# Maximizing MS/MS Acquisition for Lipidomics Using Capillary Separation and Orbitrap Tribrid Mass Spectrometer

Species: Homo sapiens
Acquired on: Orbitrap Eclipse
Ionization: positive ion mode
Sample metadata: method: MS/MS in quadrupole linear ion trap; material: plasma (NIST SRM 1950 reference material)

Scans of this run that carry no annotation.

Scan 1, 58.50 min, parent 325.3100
56.9790 | 999; 59.0320 | 106; 66.9360 | 73; 71.0720 | 360; 84.9830 | 136; 86.0120 | 211; 91.0150 | 149; 95.1221 | 119; 96.9700 | 121; 98.9100 | 186; 101.0051 | 159; 109.1210 | 143; 111.0940 | 394; 120.9980 | 204; 132.9510 | 71; 142.0570 | 92; 149.1220 | 231; 157.0771 | 104; 163.1840 | 178; 173.0830 | 89; 205.1021 | 79; 209.1631 | 117; 211.1121 | 75; 213.0881 | 77; 222.9410 | 149; 237.2140 | 114; 251.1601 | 176; 255.2110 | 80; 262.9760 | 114; 278.8761 | 212; 282.0221 | 105; 289.2430 | 179; 290.1281 | 151; 297.0821 | 364; 307.0150 | 220; 307.3200 | 233

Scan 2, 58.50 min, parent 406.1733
71.0350 | 488; 72.0610 | 282; 84.9080 | 566; 96.9011 | 356; 121.0981 | 314; 148.9640 | 443; 169.8801 | 507; 187.9800 | 497; 205.1970 | 608; 210.0431 | 471; 221.8931 | 335; 223.0380 | 334; 225.0141 | 999; 228.2341 | 271; 229.1140 | 687; 229.8850 | 414; 232.9870 | 337; 241.9250 | 347; 265.1180 | 308; 279.1460 | 271; 299.1390 | 550; 300.8010 | 390; 302.0370 | 419; 305.2340 | 349; 307.9711 | 321; 315.1340 | 305; 319.8810 | 306; 321.7950 | 449; 323.6690 | 392; 333.8891 | 612; 335.0630 | 637; 346.1780 | 263; 352.0291 | 479; 360.7440 | 413; 368.3850 | 325; 388.4580 | 478

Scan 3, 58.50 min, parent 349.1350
56.9421 | 263; 89.0500 | 25; 99.0710 | 23; 100.0520 | 34; 102.0670 | 32; 112.9670 | 50; 119.0180 | 30; 135.0371 | 23; 137.0500 | 24; 139.0650 | 32; 147.1000 | 999; 148.9521 | 113; 150.0951 | 38; 151.1271 | 47; 155.1310 | 36; 163.0560 | 24; 175.8871 | 38; 176.9741 | 26; 199.0411 | 57; 210.0500 | 25; 228.8651 | 393; 234.8520 | 27; 248.0020 | 30; 249.0060 | 40; 255.2191 | 34; 261.1941 | 63; 270.9440 | 41; 281.9830 | 24; 290.7970 | 22; 295.3651 | 49; 304.1140 | 38; 304.8690 | 24; 307.1450 | 29; 321.0951 | 27; 331.1040 | 74; 331.4120 | 63

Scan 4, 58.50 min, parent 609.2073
90.9810 | 113; 148.9960 | 341; 166.9530 | 106; 221.1530 | 377; 221.9781 | 205; 222.9890 | 331; 225.1220 | 999; 225.8591 | 231; 226.2130 | 148; 226.9190 | 367; 227.2770 | 93; 238.9010 | 443; 239.9981 | 197; 241.2211 | 136; 281.9111 | 196; 283.0400 | 128; 286.3120 | 93; 297.0900 | 163; 299.1431 | 93; 300.0491 | 104; 368.7220 | 96; 383.8981 | 89; 390.9110 | 110; 401.0960 | 93; 437.0000 | 185; 452.9300 | 107; 464.2570 | 108; 485.0870 | 117; 502.0661 | 184; 505.0460 | 203; 520.4000 | 143; 538.5930 | 98; 546.9670 | 237; 565.7160 | 139; 583.3940 | 100; 591.3980 | 89

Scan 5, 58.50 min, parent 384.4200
57.0041 | 291; 59.0520 | 999; 70.9781 | 264; 72.8780 | 79; 81.0100 | 120; 82.8970 | 75; 97.0820 | 258; 103.0401 | 98; 110.1220 | 75; 111.0430 | 175; 117.0390 | 463; 126.0050 | 140; 128.8680 | 95; 145.0100 | 100; 152.8060 | 78; 173.0350 | 159; 182.1240 | 116; 196.1081 | 161; 199.0901 | 244; 224.8860 | 74; 228.1571 | 91; 234.0800 | 171; 241.9570 | 141; 263.0080 | 122; 268.2130 | 103; 269.9430 | 128; 278.2870 | 105; 278.8690 | 180; 282.7891 | 166; 301.0440 | 80; 307.3300 | 125; 313.3700 | 167; 337.7960 | 78; 355.9691 | 92; 356.7771 | 204; 366.0951 | 138

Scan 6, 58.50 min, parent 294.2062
57.0271 | 26; 58.9640 | 15; 73.0130 | 234; 123.0470 | 10; 225.0461 | 999; 227.0690 | 162; 228.8561 | 17

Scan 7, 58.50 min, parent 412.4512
57.0400 | 288; 60.0070 | 70; 68.9290 | 133; 70.9770 | 97; 85.0130 | 186; 87.0571 | 422; 98.1150 | 72; 100.1340 | 999; 101.1260 | 95; 109.9270 | 117; 110.8891 | 191; 123.1100 | 100; 133.8710 | 129; 178.9631 | 125; 184.1180 | 155; 192.1270 | 91; 202.1360 | 149; 227.1481 | 263; 276.9250 | 231; 292.9440 | 122; 294.0991 | 125; 299.1490 | 121; 306.8490 | 150; 312.8120 | 114; 327.1350 | 85; 327.9211 | 612; 331.8950 | 304; 344.6670 | 127; 348.3541 | 106; 354.2580 | 93; 356.6850 | 168; 365.0911 | 123; 370.1320 | 625; 377.1750 | 90; 381.9070 | 88; 412.4530 | 197

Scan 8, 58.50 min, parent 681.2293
107.9600 | 72; 133.8790 | 86; 148.9920 | 187; 167.0160 | 136; 178.0060 | 120; 200.0630 | 72; 219.1430 | 94; 221.1910 | 482; 223.2480 | 160; 225.0870 | 999; 239.1391 | 421; 258.1960 | 80; 274.2870 | 159; 280.9131 | 91; 298.7860 | 203; 299.1770 | 309; 300.8730 | 106; 305.1450 | 80; 321.2951 | 83; 321.9090 | 87; 354.1830 | 69; 368.9190 | 78; 401.9110 | 120; 419.2080 | 112; 452.8680 | 121; 484.9070 | 93; 501.7950 | 85; 508.8490 | 122; 530.7990 | 132; 548.5230 | 171; 557.5090 | 91; 581.1100 | 84; 612.2200 | 117; 619.2900 | 75; 641.0950 | 78; 663.0500 | 146

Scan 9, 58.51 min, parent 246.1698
68.9800 | 835; 73.0540 | 199; 83.1181 | 368; 93.1190 | 142; 94.9920 | 110; 96.9930 | 289; 99.0650 | 103; 100.9890 | 174; 110.9370 | 367; 112.0330 | 137; 113.9520 | 390; 115.0701 | 999; 116.9200 | 105; 119.0631 | 109; 123.0800 | 115; 129.9550 | 123; 132.0431 | 255; 141.0340 | 222; 144.9700 | 125; 146.1571 | 162; 157.0120 | 109; 159.8261 | 165; 161.0890 | 274; 162.0110 | 910; 162.8951 | 330; 163.9071 | 153; 165.1531 | 103; 170.1851 | 122; 186.0810 | 131; 188.0790 | 122; 190.0061 | 221; 200.0290 | 148; 204.0391 | 120; 217.9541 | 719; 233.9210 | 151; 236.1540 | 185

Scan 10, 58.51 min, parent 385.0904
54.9021 | 32; 73.0891 | 144; 81.0430 | 23; 91.0080 | 162; 99.0590 | 401; 102.1071 | 28; 129.0830 | 12; 132.0090 | 13; 141.9910 | 23; 149.0480 | 227; 159.9210 | 203; 167.0490 | 164; 169.9100 | 66; 171.9630 | 92; 184.0781 | 14; 187.9280 | 26; 214.0781 | 13; 216.0260 | 98; 218.0550 | 25; 221.0250 | 364; 225.0840 | 999; 226.0280 | 55; 227.0381 | 208; 228.9390 | 12; 233.8071 | 26; 234.1610 | 16; 239.0390 | 569; 243.9230 | 152; 261.8950 | 35; 278.9980 | 12; 280.9590 | 73; 283.1131 | 26; 295.1270 | 191; 298.9861 | 285; 313.0431 | 66; 334.9720 | 16

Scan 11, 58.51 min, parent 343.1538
56.9240 | 81; 69.0080 | 41; 70.9680 | 19; 73.0060 | 258; 74.9861 | 52; 80.9560 | 18; 90.9821 | 298; 92.0101 | 37; 93.1040 | 68; 98.9771 | 111; 99.9810 | 38; 105.0270 | 228; 107.0830 | 16; 110.9870 | 38; 115.0960 | 22; 128.9990 | 48; 133.0570 | 16; 135.1201 | 20; 145.1230 | 24; 149.0791 | 33; 163.0860 | 263; 195.0280 | 32; 202.0900 | 235; 220.0080 | 999; 229.9491 | 21; 244.9571 | 20; 247.2690 | 33; 253.1061 | 25; 258.1501 | 24; 280.0341 | 23; 297.1840 | 20; 300.7681 | 38; 307.2330 | 21; 324.9021 | 27; 326.8851 | 139; 327.2200 | 78

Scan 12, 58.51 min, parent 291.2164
55.0761 | 76; 56.9950 | 999; 58.9591 | 332; 70.9270 | 71; 83.1020 | 76; 85.0790 | 69; 87.0801 | 36; 89.1241 | 71; 94.8970 | 69; 97.1081 | 37; 100.9681 | 97; 105.0590 | 43; 109.0661 | 181; 110.9790 | 54; 119.1420 | 65; 120.9780 | 73; 123.0990 | 48; 129.1681 | 67; 133.0090 | 41; 135.0790 | 43; 145.1190 | 51; 149.1230 | 34; 157.0460 | 34; 162.9940 | 69; 178.9981 | 165; 193.1811 | 53; 197.0851 | 58; 203.2210 | 61; 206.9991 | 96; 219.1250 | 58; 230.9481 | 72; 245.2600 | 44; 249.2181 | 63; 255.1821 | 66; 263.0161 | 40; 272.9980 | 57

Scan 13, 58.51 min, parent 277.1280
54.9830 | 81; 57.0010 | 290; 70.0381 | 49; 72.9191 | 68; 81.0810 | 79; 92.8770 | 51; 99.0070 | 202; 100.1210 | 100; 104.9651 | 43; 109.1371 | 74; 133.1751 | 101; 135.1500 | 52; 137.1010 | 73; 147.0921 | 148; 151.1310 | 55; 157.0220 | 596; 159.2080 | 168; 161.0870 | 93; 163.0900 | 107; 164.9641 | 99; 171.1930 | 204; 172.9051 | 39; 177.1080 | 93; 179.0641 | 205; 183.1410 | 84; 199.1100 | 56; 205.8300 | 41; 217.2151 | 83; 217.9391 | 55; 221.0551 | 174; 223.0560 | 40; 231.9431 | 33; 235.1040 | 999; 241.2291 | 44; 247.0010 | 52; 259.1311 | 92

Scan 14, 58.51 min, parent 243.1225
54.9011 | 999; 57.0160 | 333; 81.0631 | 209; 84.9620 | 174; 86.0140 | 79; 92.9460 | 54; 97.1080 | 59; 99.1050 | 116; 102.0891 | 265; 107.0091 | 82; 109.1430 | 104; 112.9340 | 257; 117.0090 | 108; 121.1180 | 124; 123.1241 | 118; 133.1030 | 76; 138.1180 | 72; 142.0020 | 50; 149.0640 | 72; 154.9410 | 64; 155.8501 | 64; 158.9901 | 349; 160.8541 | 76; 164.2110 | 52; 169.0900 | 93; 170.8451 | 91; 182.9491 | 81; 184.2080 | 71; 187.0690 | 59; 199.1541 | 51; 201.2340 | 137; 202.0970 | 104; 215.1351 | 107; 220.0940 | 88; 225.1480 | 254; 226.2430 | 51

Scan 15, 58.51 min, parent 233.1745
57.0350 | 999; 58.9681 | 621; 68.9980 | 215; 71.0921 | 116; 72.0960 | 183; 80.9760 | 209; 91.0891 | 149; 94.9020 | 333; 97.1150 | 159; 101.0480 | 169; 105.0140 | 304; 119.0850 | 142; 121.0290 | 266; 123.0451 | 175; 133.1120 | 354; 134.9871 | 211; 145.0180 | 642; 149.1110 | 175; 159.0071 | 425; 160.9531 | 238; 162.8391 | 581; 170.9280 | 116; 172.8810 | 383; 174.8780 | 180; 176.9091 | 144; 186.8950 | 321; 187.2320 | 177; 191.1810 | 269; 202.7940 | 154; 204.0230 | 116; 205.0111 | 156; 209.7780 | 214; 215.2340 | 549; 217.1190 | 268; 219.1340 | 526; 223.0640 | 181

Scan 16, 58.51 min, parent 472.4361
54.9870 | 422; 56.9740 | 225; 83.9410 | 341; 88.0390 | 669; 119.0361 | 281; 121.0520 | 335; 133.0040 | 454; 141.1350 | 349; 169.9631 | 220; 196.0880 | 319; 211.1520 | 368; 225.2310 | 340; 231.1320 | 918; 246.0770 | 424; 258.8290 | 262; 262.1830 | 322; 262.9550 | 254; 308.9611 | 300; 326.1170 | 999; 356.1410 | 340; 357.4250 | 550; 364.8890 | 282; 382.8840 | 325; 390.8030 | 285; 403.4931 | 729; 409.2580 | 611; 411.0420 | 375; 414.3540 | 254; 419.1711 | 393; 420.4010 | 540; 423.3990 | 307; 428.1351 | 519; 436.1360 | 393; 438.1510 | 365; 444.1830 | 330; 452.2340 | 433

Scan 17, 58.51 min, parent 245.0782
54.9390 | 246; 55.9250 | 86; 56.9711 | 56; 73.0200 | 88; 83.1190 | 143; 85.9710 | 92; 86.8801 | 71; 98.9450 | 250; 100.9521 | 42; 109.0830 | 48; 110.9840 | 67; 114.0621 | 52; 115.0890 | 54; 118.9971 | 49; 133.0211 | 121; 140.0330 | 65; 144.9471 | 558; 149.0700 | 65; 158.8560 | 85; 160.9920 | 592; 162.9340 | 999; 170.9271 | 91; 173.1381 | 52; 176.9660 | 45; 178.9000 | 143; 188.9520 | 57; 198.9620 | 51; 203.1631 | 59; 204.0370 | 200; 214.9780 | 93; 216.9550 | 463; 219.0300 | 182; 221.8010 | 265; 222.1131 | 263; 227.1090 | 90; 234.9990 | 81

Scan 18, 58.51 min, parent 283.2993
54.9561 | 145; 55.9161 | 39; 56.9970 | 12; 86.0150 | 14; 88.0090 | 501; 89.0090 | 178; 96.9960 | 13; 142.0361 | 999; 143.0520 | 954; 212.1290 | 13; 269.9210 | 10

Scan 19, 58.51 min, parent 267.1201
54.9700 | 465; 56.9040 | 999; 68.8980 | 303; 71.0650 | 220; 81.0991 | 209; 83.0440 | 361; 84.9930 | 933; 95.0960 | 510; 97.0750 | 257; 99.0020 | 667; 107.0770 | 212; 109.0030 | 588; 110.9900 | 200; 112.9810 | 147; 120.9741 | 186; 123.0361 | 269; 132.9870 | 430; 135.1090 | 149; 143.1581 | 245; 148.9320 | 505; 151.0901 | 451; 163.0271 | 209; 169.0401 | 320; 171.2011 | 167; 191.0121 | 170; 193.1761 | 202; 207.1570 | 542; 209.2040 | 183; 212.9481 | 433; 220.8931 | 155; 221.2830 | 148; 224.1580 | 237; 231.1351 | 364; 243.9731 | 378; 248.9390 | 721; 249.2621 | 755

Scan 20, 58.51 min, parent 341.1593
54.9130 | 121; 55.9310 | 72; 57.0101 | 85; 70.9681 | 49; 72.9330 | 999; 73.9461 | 354; 89.0490 | 26; 91.0500 | 751; 91.9621 | 293; 92.9721 | 82; 95.0460 | 40; 97.1360 | 41; 99.1050 | 978; 99.9830 | 451; 162.0100 | 28; 167.0520 | 33; 168.8211 | 25; 179.0171 | 52; 182.1880 | 35; 200.9521 | 50; 207.9420 | 35; 217.0090 | 35; 228.1710 | 33; 240.1130 | 26; 262.1290 | 33; 268.0560 | 36; 269.9330 | 38; 288.8711 | 67; 296.1601 | 44; 299.8950 | 45; 307.1051 | 93; 310.2381 | 48; 324.0530 | 104; 324.9630 | 58; 325.2921 | 41; 325.9040 | 601

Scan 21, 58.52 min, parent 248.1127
55.0021 | 73; 57.0500 | 124; 57.9020 | 88; 83.0830 | 60; 99.0770 | 166; 114.0241 | 188; 115.9021 | 137; 118.1470 | 100; 125.0870 | 119; 127.1300 | 109; 133.8440 | 59; 135.8611 | 142; 138.0480 | 125; 139.1240 | 85; 148.9571 | 80; 152.8960 | 170; 160.0590 | 54; 161.1100 | 65; 162.8180 | 52; 163.9400 | 279; 169.9640 | 63; 184.8511 | 56; 186.0060 | 78; 189.0600 | 57; 190.0640 | 56; 191.9630 | 63; 194.8241 | 69; 204.1990 | 62; 211.9610 | 121; 219.7950 | 260; 224.8770 | 242; 225.1980 | 81; 229.8130 | 51; 237.9681 | 258; 243.1110 | 59; 248.1130 | 999

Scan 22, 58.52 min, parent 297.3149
55.0171 | 340; 69.0800 | 300; 71.9250 | 92; 73.0880 | 431; 74.0300 | 234; 74.9630 | 72; 75.9220 | 80; 81.0410 | 280; 81.9130 | 107; 84.0850 | 113; 84.9210 | 347; 88.0691 | 201; 91.1231 | 199; 91.9490 | 358; 97.0910 | 304; 98.9981 | 505; 109.0440 | 96; 138.1390 | 101; 142.8630 | 79; 164.9420 | 142; 177.9510 | 73; 181.0680 | 93; 195.0871 | 94; 215.8821 | 176; 223.9310 | 124; 225.1280 | 92; 226.0740 | 809; 226.9881 | 497; 227.9880 | 999; 229.9230 | 121; 239.0980 | 93; 256.0750 | 92; 270.2331 | 181; 280.9380 | 115; 281.8890 | 217; 283.8491 | 144

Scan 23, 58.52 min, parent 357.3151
54.9831 | 75; 56.9940 | 141; 59.9430 | 39; 69.0910 | 65; 71.0701 | 57; 73.0591 | 713; 74.0111 | 55; 75.9811 | 34; 83.0381 | 76; 90.9881 | 357; 94.8640 | 65; 98.9040 | 216; 101.0910 | 64; 111.0391 | 51; 115.0410 | 145; 123.0830 | 51; 128.9861 | 85; 142.9370 | 37; 153.0630 | 41; 157.0170 | 58; 161.0640 | 41; 185.0770 | 45; 189.0280 | 51; 209.2290 | 34; 215.8160 | 36; 227.0970 | 45; 228.8390 | 56; 271.0651 | 95; 284.9060 | 194; 285.7961 | 90; 286.8280 | 999; 308.7690 | 34; 313.2600 | 46; 325.0710 | 63; 339.1680 | 84; 340.8190 | 62

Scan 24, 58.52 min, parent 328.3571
56.9730 | 161; 69.0960 | 58; 70.9900 | 125; 72.9320 | 147; 91.0431 | 188; 94.9440 | 92; 98.9561 | 104; 100.0840 | 36; 111.1380 | 65; 125.1390 | 29; 134.9240 | 25; 139.1221 | 36; 143.0570 | 36; 145.0560 | 26; 152.0100 | 29; 153.0441 | 75; 163.0680 | 25; 164.1430 | 24; 191.2131 | 37; 215.9870 | 48; 221.1370 | 999; 225.0100 | 388; 226.8530 | 56; 227.1910 | 52; 228.9830 | 64; 232.9940 | 67; 233.8770 | 43; 234.2090 | 67; 239.1200 | 936; 246.8780 | 22; 251.9240 | 33; 269.2881 | 22; 286.0940 | 33; 300.2341 | 23; 310.1981 | 36; 313.1460 | 28

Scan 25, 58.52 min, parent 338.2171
68.9900 | 156; 71.0180 | 49; 73.0931 | 47; 80.9370 | 90; 86.9940 | 150; 100.0780 | 153; 100.9970 | 999; 111.0020 | 62; 115.0550 | 64; 119.1500 | 47; 120.9011 | 172; 141.8700 | 134; 144.8690 | 53; 147.1000 | 49; 158.0320 | 60; 170.0070 | 56; 179.0810 | 48; 190.0030 | 54; 193.0710 | 50; 197.1490 | 84; 214.9811 | 70; 235.8301 | 62; 238.0280 | 64; 238.9871 | 81; 257.2270 | 54; 262.9810 | 78; 270.0270 | 49; 274.7920 | 58; 277.2160 | 99; 293.1500 | 82; 294.2900 | 117; 303.0171 | 168; 305.8770 | 70; 309.7980 | 104; 320.2461 | 330; 321.0610 | 83

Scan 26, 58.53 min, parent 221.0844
42.9740 | 10; 44.9410 | 42; 54.9290 | 21; 56.9300 | 30; 59.0180 | 14; 68.9401 | 15; 73.0401 | 177; 74.0431 | 21; 75.0200 | 95; 81.0201 | 17; 89.0880 | 24; 91.0040 | 186; 91.9601 | 29; 93.0731 | 106; 95.0720 | 45; 98.9050 | 13; 104.9851 | 16; 107.0780 | 14; 109.0910 | 17; 121.1440 | 36; 123.1441 | 16; 135.1470 | 26; 138.9930 | 21; 145.0930 | 17; 146.9931 | 18; 148.9200 | 999; 151.9711 | 11; 161.0921 | 12; 163.0800 | 24; 166.8700 | 12; 176.9191 | 41; 187.0411 | 11; 195.1461 | 17; 205.0070 | 74; 209.0101 | 61; 210.8200 | 21

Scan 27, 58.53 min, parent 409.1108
56.9560 | 22; 70.9691 | 24; 81.0450 | 15; 85.0370 | 60; 127.0580 | 15; 132.9920 | 16; 147.1840 | 27; 149.0050 | 14; 167.0861 | 21; 191.0991 | 19; 204.9721 | 36; 210.8800 | 44; 227.0620 | 17; 228.9700 | 999; 245.1500 | 23; 246.8120 | 39; 258.9030 | 19; 265.8191 | 27; 267.8110 | 20; 271.0370 | 644; 291.2120 | 25; 293.9990 | 43; 313.0260 | 19; 321.3990 | 15; 325.9950 | 18; 329.6820 | 15; 332.9210 | 17; 339.3031 | 17; 349.1801 | 42; 350.1330 | 29; 355.1721 | 14; 363.0390 | 34; 367.1110 | 19; 368.2861 | 26; 391.1850 | 28; 395.4351 | 23

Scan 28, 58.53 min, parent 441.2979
70.9910 | 13; 95.0990 | 18; 98.9980 | 999; 153.0941 | 31; 181.0120 | 21; 185.1530 | 14; 192.9950 | 19; 225.2301 | 12; 236.9470 | 12; 239.1361 | 22; 240.9011 | 21; 265.2100 | 10; 280.7531 | 15; 315.0470 | 49; 315.3870 | 12; 340.9440 | 10; 352.0881 | 336; 353.0660 | 13; 362.0990 | 21; 377.1691 | 12; 423.2811 | 22; 424.3441 | 14

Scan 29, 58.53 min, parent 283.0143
54.9211 | 111; 56.9910 | 16; 88.0530 | 358; 142.0650 | 999; 211.0181 | 14; 255.0950 | 11

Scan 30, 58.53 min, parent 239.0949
57.0571 | 385; 59.0390 | 162; 72.9990 | 392; 81.9851 | 116; 89.0261 | 312; 90.9550 | 685; 95.0640 | 178; 96.0240 | 191; 99.1150 | 87; 103.0050 | 117; 105.0641 | 170; 109.0951 | 223; 111.0161 | 113; 113.0090 | 124; 114.0130 | 83; 119.8991 | 103; 121.9500 | 144; 123.1071 | 162; 129.1540 | 162; 133.0590 | 429; 134.0821 | 127; 135.9280 | 156; 148.9650 | 132; 153.9951 | 282; 158.1440 | 359; 159.9030 | 117; 160.8661 | 98; 163.9110 | 86; 174.0671 | 132; 176.0091 | 171; 192.8800 | 89; 195.1280 | 139; 211.8870 | 219; 214.1451 | 118; 217.0970 | 121; 221.9310 | 999
